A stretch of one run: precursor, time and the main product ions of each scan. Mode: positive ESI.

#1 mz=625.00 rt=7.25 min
mass_to_charge = [91.054, 149.024, 172.170, 201.047, 207.065, 228.269, 265.108, 279.094, 299.183, 300.187, 301.189, 311.147, 511.157, 569.199, 573.288, 574.292, 617.314, 618.317]
y = [14, 23, 12, 14, 24, 48, 18, 14, 100, 16, 61, 54, 13, 14, 71, 19, 63, 18]

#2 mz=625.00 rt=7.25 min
mass_to_charge = [91.055, 149.024, 172.170, 201.047, 207.066, 223.076, 228.269, 229.273, 265.107, 279.094, 299.184, 300.187, 301.189, 311.147, 569.200, 573.287, 617.314, 618.318]
y = [17, 20, 16, 15, 24, 20, 100, 16, 18, 15, 97, 14, 43, 71, 17, 51, 73, 22]

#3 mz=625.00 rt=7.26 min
mass_to_charge = [91.055, 149.024, 172.170, 201.047, 207.066, 223.076, 228.269, 229.272, 265.107, 279.094, 299.183, 301.189, 311.147, 397.184, 569.199, 573.287, 617.314, 618.319]
y = [14, 16, 13, 12, 18, 19, 100, 17, 15, 11, 51, 17, 53, 18, 17, 29, 54, 15]

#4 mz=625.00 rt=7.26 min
mass_to_charge = [91.054, 149.024, 201.047, 207.066, 223.077, 228.269, 229.272, 242.284, 265.107, 279.093, 299.183, 311.147, 397.183, 511.157, 569.199, 573.288, 617.314, 618.318]
y = [14, 19, 11, 21, 20, 100, 16, 22, 18, 12, 28, 44, 23, 28, 20, 28, 41, 11]

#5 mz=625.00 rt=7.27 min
mass_to_charge = [149.024, 207.065, 223.076, 228.269, 229.273, 242.285, 260.108, 265.107, 299.183, 311.147, 397.184, 505.333, 511.158, 512.161, 569.200, 573.288, 589.168, 617.314]
y = [30, 31, 22, 100, 16, 41, 16, 25, 17, 40, 31, 15, 76, 18, 34, 45, 17, 39]

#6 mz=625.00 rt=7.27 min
mass_to_charge = [149.024, 207.066, 223.076, 228.269, 242.285, 260.107, 265.107, 311.147, 397.184, 495.126, 505.333, 511.157, 512.161, 569.200, 573.288, 589.168, 617.314, 618.319]
y = [32, 34, 12, 50, 42, 11, 23, 21, 21, 23, 16, 100, 24, 29, 41, 18, 42, 12]

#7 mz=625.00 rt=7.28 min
mass_to_charge = [149.024, 207.066, 228.269, 242.285, 265.108, 297.040, 311.148, 397.185, 495.127, 496.130, 505.334, 511.158, 512.162, 569.201, 573.288, 589.169, 617.315, 618.319]
y = [31, 31, 23, 24, 22, 11, 12, 11, 47, 11, 14, 100, 25, 22, 33, 14, 53, 16]

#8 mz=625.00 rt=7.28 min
mass_to_charge = [149.024, 207.066, 228.269, 242.285, 265.108, 297.040, 311.147, 355.082, 405.132, 495.127, 496.130, 505.334, 511.158, 512.161, 569.200, 573.288, 617.315, 618.318]
y = [31, 30, 12, 14, 20, 11, 12, 11, 11, 88, 21, 17, 100, 24, 17, 23, 65, 19]

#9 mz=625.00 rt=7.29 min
mass_to_charge = [149.024, 207.066, 265.108, 297.040, 311.147, 355.082, 405.131, 425.157, 431.260, 495.126, 496.130, 505.334, 511.157, 512.161, 569.200, 573.288, 617.314, 618.318]
y = [23, 21, 14, 8, 13, 8, 9, 11, 9, 100, 24, 16, 70, 18, 13, 11, 47, 14]

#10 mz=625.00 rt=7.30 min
mass_to_charge = [149.023, 207.066, 265.108, 308.331, 311.146, 355.081, 405.131, 425.158, 431.259, 495.126, 496.129, 505.334, 511.157, 512.160, 529.262, 569.200, 617.315, 618.319]
y = [18, 16, 11, 6, 14, 6, 6, 13, 8, 100, 23, 16, 51, 13, 5, 11, 27, 9]

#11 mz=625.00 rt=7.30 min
mass_to_charge = [149.024, 201.047, 207.066, 265.108, 279.094, 311.147, 405.131, 425.158, 431.260, 495.127, 496.130, 505.335, 506.338, 511.158, 512.161, 529.262, 569.200, 617.314]
y = [17, 5, 15, 11, 5, 18, 5, 14, 9, 100, 23, 22, 5, 45, 11, 6, 13, 16]

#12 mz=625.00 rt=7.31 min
mass_to_charge = [149.023, 201.047, 207.066, 265.108, 279.094, 311.146, 381.157, 425.157, 431.260, 495.126, 496.130, 505.334, 506.338, 511.157, 512.160, 529.262, 569.198, 617.313]
y = [18, 7, 18, 13, 6, 23, 6, 16, 13, 100, 25, 34, 8, 47, 11, 8, 21, 14]

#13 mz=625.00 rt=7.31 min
mass_to_charge = [116.107, 149.023, 207.066, 265.107, 279.093, 311.147, 425.158, 431.260, 495.126, 496.129, 505.334, 506.338, 511.157, 512.161, 529.261, 569.199, 570.203, 617.313]
y = [11, 24, 25, 21, 10, 34, 18, 22, 100, 23, 69, 16, 59, 14, 12, 40, 12, 26]

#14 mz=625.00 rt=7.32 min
mass_to_charge = [116.108, 149.023, 207.065, 265.107, 279.094, 311.147, 425.158, 431.260, 495.126, 496.129, 505.334, 506.338, 511.157, 512.161, 569.199, 570.202, 617.314, 618.317]
y = [15, 23, 28, 25, 13, 32, 15, 29, 60, 13, 100, 24, 53, 14, 53, 15, 58, 18]

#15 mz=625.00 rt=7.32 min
mass_to_charge = [149.024, 201.047, 207.066, 265.107, 279.095, 311.147, 357.168, 431.260, 473.269, 495.127, 505.334, 506.338, 511.157, 560.249, 569.199, 570.203, 617.314, 618.318]
y = [20, 12, 22, 22, 12, 23, 11, 28, 14, 20, 100, 26, 37, 14, 54, 15, 76, 22]

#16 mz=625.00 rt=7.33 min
mass_to_charge = [149.024, 201.047, 207.065, 265.107, 272.259, 279.094, 311.147, 431.260, 441.208, 473.271, 505.334, 506.337, 511.157, 560.248, 569.200, 570.203, 617.314, 618.318]
y = [19, 9, 22, 20, 11, 10, 18, 23, 10, 15, 100, 24, 31, 18, 56, 16, 69, 20]

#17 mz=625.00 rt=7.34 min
mass_to_charge = [149.023, 201.047, 207.066, 265.107, 272.259, 279.094, 311.147, 431.261, 441.210, 473.270, 505.334, 506.338, 511.157, 560.247, 569.199, 570.203, 617.315, 618.318]
y = [18, 9, 20, 20, 13, 9, 16, 19, 9, 13, 100, 24, 33, 19, 61, 18, 56, 16]

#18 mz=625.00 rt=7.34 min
mass_to_charge = [149.024, 207.066, 265.108, 272.259, 279.094, 311.147, 431.260, 441.211, 473.271, 505.335, 506.339, 511.158, 512.161, 560.248, 569.200, 570.203, 617.314, 618.318]
y = [18, 21, 21, 11, 7, 13, 15, 7, 9, 100, 24, 40, 10, 20, 64, 18, 37, 11]

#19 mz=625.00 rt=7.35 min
mass_to_charge = [149.024, 189.055, 207.066, 265.108, 297.040, 311.147, 322.347, 355.081, 431.261, 471.166, 505.335, 506.339, 511.157, 512.161, 560.248, 569.200, 570.203, 617.314]
y = [22, 9, 25, 26, 8, 9, 10, 10, 11, 8, 100, 24, 80, 20, 18, 59, 17, 26]

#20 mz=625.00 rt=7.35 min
mass_to_charge = [149.024, 189.055, 207.066, 265.108, 297.040, 322.347, 355.082, 413.123, 436.210, 471.166, 505.335, 506.338, 511.158, 512.161, 560.247, 569.200, 570.203, 617.314]
y = [18, 11, 20, 21, 10, 14, 13, 6, 5, 12, 50, 13, 100, 27, 7, 25, 7, 10]

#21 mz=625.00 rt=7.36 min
mass_to_charge = [149.024, 189.055, 207.066, 265.108, 297.040, 322.347, 355.082, 413.123, 436.210, 471.165, 472.169, 505.335, 506.339, 511.158, 512.163, 513.162, 569.199, 617.314]
y = [27, 21, 30, 32, 19, 20, 26, 11, 6, 24, 6, 42, 10, 100, 23, 6, 18, 7]

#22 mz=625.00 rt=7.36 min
mass_to_charge = [149.024, 189.055, 207.066, 247.097, 265.108, 297.040, 322.347, 355.082, 356.085, 413.124, 471.166, 472.169, 505.335, 506.339, 511.157, 512.162, 513.163, 569.200]
y = [21, 18, 22, 5, 23, 17, 12, 23, 5, 10, 21, 5, 21, 5, 100, 26, 4, 7]

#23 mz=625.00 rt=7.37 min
mass_to_charge = [149.024, 189.055, 207.066, 247.097, 265.108, 297.040, 322.347, 355.082, 356.085, 413.123, 471.165, 472.169, 505.335, 506.338, 511.158, 512.161, 513.166, 569.200]
y = [17, 15, 18, 5, 19, 14, 7, 20, 4, 9, 17, 5, 13, 3, 100, 25, 4, 4]

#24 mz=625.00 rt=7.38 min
mass_to_charge = [149.024, 189.055, 207.066, 247.097, 265.107, 297.040, 322.347, 355.081, 356.085, 413.123, 471.165, 472.169, 505.335, 506.338, 511.158, 512.162, 513.166, 569.199]
y = [14, 13, 15, 4, 16, 12, 5, 17, 3, 8, 15, 4, 11, 3, 100, 25, 5, 3]

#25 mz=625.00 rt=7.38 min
mass_to_charge = [149.024, 189.055, 207.066, 247.097, 265.108, 297.040, 322.347, 355.081, 356.085, 413.123, 471.165, 472.169, 505.335, 506.339, 511.158, 512.161, 513.163, 569.200]
y = [11, 10, 12, 3, 13, 9, 3, 13, 3, 6, 12, 3, 11, 3, 100, 24, 4, 3]

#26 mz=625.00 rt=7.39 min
mass_to_charge = [149.024, 189.055, 207.066, 247.097, 265.108, 297.040, 322.348, 355.082, 356.085, 413.124, 471.166, 472.169, 505.335, 506.339, 511.158, 512.162, 513.163, 569.200]
y = [10, 8, 11, 2, 11, 7, 3, 11, 2, 5, 10, 2, 13, 3, 100, 23, 5, 3]

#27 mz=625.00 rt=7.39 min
mass_to_charge = [149.024, 189.055, 207.066, 247.097, 265.108, 297.040, 322.347, 355.081, 413.124, 471.165, 472.169, 505.335, 506.339, 511.158, 512.161, 513.166, 569.200]
y = [9, 7, 10, 2, 10, 6, 2, 9, 4, 8, 2, 17, 4, 100, 24, 4, 4]

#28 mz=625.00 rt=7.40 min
mass_to_charge = [149.023, 189.055, 207.066, 247.097, 265.107, 297.040, 322.347, 355.081, 413.123, 453.115, 471.165, 472.169, 505.335, 506.338, 511.158, 512.161, 513.166, 569.199]
y = [13, 9, 14, 3, 14, 9, 3, 13, 6, 4, 10, 3, 24, 6, 100, 24, 6, 7]

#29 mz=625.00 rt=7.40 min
mass_to_charge = [149.024, 189.055, 207.066, 247.097, 265.107, 297.040, 355.081, 356.085, 413.123, 453.115, 471.165, 472.169, 505.335, 506.338, 511.158, 512.161, 513.164, 569.199]
y = [17, 13, 18, 4, 17, 13, 18, 3, 9, 6, 14, 3, 20, 5, 100, 24, 4, 6]

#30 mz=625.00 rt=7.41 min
mass_to_charge = [149.024, 189.055, 207.066, 247.097, 265.108, 297.040, 355.081, 356.085, 413.123, 453.115, 471.165, 472.169, 505.335, 506.339, 511.157, 512.161, 513.162, 569.199]
y = [18, 15, 18, 4, 17, 15, 21, 4, 9, 7, 15, 4, 12, 3, 100, 24, 5, 4]

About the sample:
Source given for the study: cover crops
Study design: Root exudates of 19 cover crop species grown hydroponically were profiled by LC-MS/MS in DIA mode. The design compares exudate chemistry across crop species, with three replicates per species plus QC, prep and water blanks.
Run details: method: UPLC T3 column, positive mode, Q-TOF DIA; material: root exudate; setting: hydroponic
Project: CoverCrop RootExudates LCMS/MS DIA
